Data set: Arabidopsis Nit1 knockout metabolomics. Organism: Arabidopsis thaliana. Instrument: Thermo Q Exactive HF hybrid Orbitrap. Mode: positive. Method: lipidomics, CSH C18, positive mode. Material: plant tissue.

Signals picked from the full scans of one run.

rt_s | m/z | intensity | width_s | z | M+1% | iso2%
394 | 617.6029 | 7.2e5 | 4 | - | - | -
394 | 787.6013 | 6.2e5 | 4 | - | - | -
395 | 679.4324 | 4.3e6 | 3 | 1 | 46 | 13
395 | 737.6222 | 3.6e6 | 3 | 1 | 53 | 15
395 | 570.4396 | 2.6e6 | 7 | 1 | 23 | 3
395 | 824.6177 | 2.4e6 | 3 | 1 | 48 | 11
395 | 800.6582 | 1.9e6 | 5 | 1 | 61 | -
395 | 782.6459 | 1.5e6 | 4 | 1 | 58 | -
395 | 413.2668 | 1.3e6 | 9 | 1 | 28 | -
395 | 760.6989 | 1.2e6 | 3 | 1 | 58 | 22
395 | 805.6136 | 1.2e6 | 2 | 1 | 45 | -
395 | 209.0811 | 9.0e5 | 5 | 1 | 13 | -
395 | 724.4904 | 8.7e5 | 2 | 1 | 43 | -
395 | 1029.7025 | 8.1e5 | 3 | 1 | 60 | 22
395 | 191.0706 | 7.8e5 | 4 | - | - | -
395 | 846.6001 | 7.5e5 | 3 | 1 | 46 | -
395 | 350.2548 | 7.0e5 | 60 | 1 | 22 | -
395 | 868.6436 | 7.0e5 | 3 | 1 | 51 | -
395 | 759.6808 | 5.9e5 | 3 | - | - | -
395 | 475.4308 | 5.3e5 | 4 | 1 | 49 | -
395 | 663.4551 | 5.3e5 | 11 | 1 | 38 | -
395 | 618.6067 | 5.2e5 | 3 | 1 | 13 | -
395 | 753.6183 | 7.8e5 | 4 | 1 | 66 | -
395 | 434.8255 | 6.9e5 | 4 | 2 | 72 | -
396 | 748.6614 | 1.8e6 | 4 | 1 | 55 | 15
396 | 798.6025 | 5.0e6 | 4 | 1 | 50 | 14
396 | 654.6045 | 4.2e6 | 7 | 1 | 48 | 12
396 | 702.6023 | 2.8e6 | 6 | 1 | 53 | 16
396 | 676.5863 | 2.1e6 | 7 | 1 | 49 | 11
396 | 848.6600 | 1.8e6 | 4 | 1 | 53 | 16
396 | 363.2688 | 1.4e6 | 4 | 1 | 32 | -
396 | 826.6778 | 1.2e6 | 4 | 1 | 60 | -
396 | 807.5940 | 7.1e5 | 4 | 1 | 47 | -
397 | 730.6513 | 2.0e6 | 8 | 1 | 53 | -
397 | 820.5854 | 1.4e6 | 4 | 1 | 55 | 12
397 | 327.3051 | 1.1e6 | 4 | 1 | 25 | -
397 | 580.5464 | 9.7e5 | 4 | - | - | -
397 | 585.5016 | 8.3e5 | 4 | 1 | 45 | -
397 | 214.0743 | 5.3e5 | 17 | - | - | -
397 | 758.6828 | 5.2e5 | 4 | - | - | -
398 | 695.6140 | 2.8e6 | 4 | 1 | 57 | -
398 | 562.5357 | 1.8e6 | 4 | 1 | 41 | 10
398 | 735.6068 | 1.3e6 | 4 | 1 | 51 | -
398 | 156.1134 | 1.0e6 | 62 | - | - | -
398 | 822.6442 | 9.6e5 | 4 | 1 | 56 | 19
398 | 608.5784 | 6.6e5 | 4 | 1 | 48 | -
398 | 285.2582 | 6.6e5 | 4 | 1 | 28 | -
398 | 635.6141 | 5.2e5 | 3 | 1 | 50 | -
399 | 624.5575 | 1.0e6 | 4 | 1 | 38 | -
399 | 629.5129 | 5.8e5 | 2 | 1 | 49 | -
399 | 807.6308 | 5.4e5 | 3 | 1 | 63 | -
399 | 788.6089 | 5.2e5 | 7 | - | - | -
400 | 214.1021 | 1.2e6 | 14 | - | - | -
400 | 395.3679 | 5.5e5 | 7 | 1 | 32 | -
401 | 141.0006 | 4.1e6 | 24 | - | - | -
401 | 217.1953 | 5.2e5 | 5 | - | - | -
401 | 163.1331 | 1.9e6 | 112 | - | - | -
401 | 475.4309 | 9.7e5 | 3 | 1 | 37 | -
401 | 339.3054 | 9.1e5 | 4 | 1 | 37 | -
401 | 667.5457 | 8.5e5 | 3 | 1 | 52 | -
401 | 531.4211 | 7.0e5 | 3 | 1 | 38 | -
401 | 421.3110 | 5.3e5 | 3 | 1 | 34 | -
402 | 812.6938 | 5.1e6 | 4 | 1 | 61 | 20
402 | 767.6331 | 4.1e6 | 4 | 1 | 58 | 18
402 | 480.5146 | 3.9e6 | 3 | 1 | 37 | 8
402 | 766.6531 | 2.8e6 | 3 | - | - | -
402 | 191.1069 | 2.6e6 | 3 | 1 | 12 | -
402 | 1029.7022 | 1.7e6 | 3 | 1 | 52 | 20
402 | 811.6733 | 1.3e6 | 6 | - | - | -
402 | 407.3677 | 1.2e6 | 4 | 1 | 31 | -
402 | 805.5899 | 1.1e6 | 4 | 1 | 65 | -
402 | 599.4833 | 1.0e6 | 3 | 1 | 41 | -
402 | 151.0756 | 8.6e5 | 3 | - | - | -
402 | 205.1227 | 7.8e5 | 5 | 1 | 9 | -
402 | 1052.6126 | 7.3e5 | 3 | 1 | 65 | 46
402 | 557.4363 | 7.1e5 | 3 | 1 | 40 | -
402 | 489.3737 | 6.9e5 | 3 | 1 | 48 | -
402 | 271.2425 | 6.3e5 | 4 | 1 | 16 | -
402 | 543.4932 | 5.7e5 | 4 | 1 | 43 | -
402 | 679.6191 | 4.6e6 | 4 | - | - | -
402 | 892.6861 | 2.6e6 | 4 | 1 | 60 | 18
402 | 697.6296 | 1.5e6 | 4 | - | - | -
402 | 1024.7479 | 8.5e5 | 4 | 1 | 67 | 39
402 | 760.6986 | 5.6e5 | 3 | - | - | -
403 | 144.1750 | 5.3e5 | 34 | - | - | -
403 | 812.6192 | 3.0e6 | 3 | 1 | 47 | 16
403 | 708.6515 | 8.3e5 | 4 | 1 | 71 | -
403 | 903.5648 | 5.7e5 | 5 | 1 | 55 | -
403 | 850.5968 | 5.6e5 | 3 | 1 | 55 | -
404 | 475.4151 | 5.6e6 | 3 | 1 | 32 | 6
404 | 870.7045 | 5.4e6 | 4 | 1 | 55 | 18
404 | 576.5363 | 4.6e6 | 3 | 1 | 39 | 9
404 | 419.3525 | 1.8e6 | 3 | 1 | 38 | -
404 | 531.4778 | 1.4e6 | 3 | 1 | 43 | -
404 | 698.6316 | 1.4e6 | 5 | 1 | 34 | 6
404 | 478.3901 | 1.1e6 | 42 | - | - | -
404 | 816.6492 | 8.3e5 | 4 | 1 | 60 | -
404 | 692.5992 | 7.7e5 | 3 | 1 | 60 | -
404 | 137.1234 | 7.7e5 | 3 | - | - | -
404 | 165.1277 | 7.0e5 | 3 | - | - | -
